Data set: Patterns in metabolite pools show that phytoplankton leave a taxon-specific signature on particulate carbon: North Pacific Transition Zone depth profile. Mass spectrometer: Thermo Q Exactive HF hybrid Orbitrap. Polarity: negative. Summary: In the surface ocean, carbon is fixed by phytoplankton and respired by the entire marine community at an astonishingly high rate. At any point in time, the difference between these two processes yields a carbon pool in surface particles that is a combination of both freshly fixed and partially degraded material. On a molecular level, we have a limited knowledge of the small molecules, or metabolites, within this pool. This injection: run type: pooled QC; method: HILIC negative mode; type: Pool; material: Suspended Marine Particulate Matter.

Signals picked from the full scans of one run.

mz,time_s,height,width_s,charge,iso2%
60.967,1217,1.1e6,10,-,-
61.002,1222,7.3e5,5,-,-
90.970,1231,1.9e6,26,-,-
60.983,1232,1.1e6,15,-,-
60.967,1232,7.8e5,7,-,-
60.869,1242,7.1e5,13,-,-
61.018,1244,6.0e5,18,-,-
106.040,1245,4.6e6,13,1,-
83.024,1245,1.8e6,5,-,-
107.035,1245,1.4e6,7,-,-
60.983,1245,1.1e6,17,-,-
91.029,1245,9.1e5,5,-,-
68.013,1245,8.3e5,6,-,-
92.024,1245,7.7e5,5,-,-
145.051,1245,7.5e5,5,-,-
136.051,1245,7.1e5,5,-,-
82.029,1245,6.8e5,6,-,-
148.051,1245,6.3e5,5,-,-
122.035,1245,6.0e5,5,-,-
132.056,1246,8.4e5,13,-,-
106.040,1251,3.6e6,4,-,-
68.013,1251,8.5e5,4,-,-
66.009,1251,5.9e5,11,-,-
65.013,1251,5.9e5,4,-,-
60.967,1252,1.4e6,14,-,-
61.017,1252,1.1e6,14,-,-
90.970,1261,2.0e6,14,-,-
61.115,1264,7.7e5,17,-,-
60.870,1264,7.1e5,16,-,-
60.008,1269,2.4e6,205,-,-
60.967,1271,1.4e6,9,-,-
60.869,1271,8.2e5,7,-,-
96.959,1272,3.8e6,4,-,-
62.996,1273,7.2e6,641,-,-
60.983,1273,1.1e6,15,-,-
106.040,1275,3.7e6,21,-,-
96.969,1277,2.7e6,52,-,-
60.983,1278,1.0e6,9,-,-
94.980,1284,7.2e5,60,-,-
134.981,1285,5.2e5,63,-,-
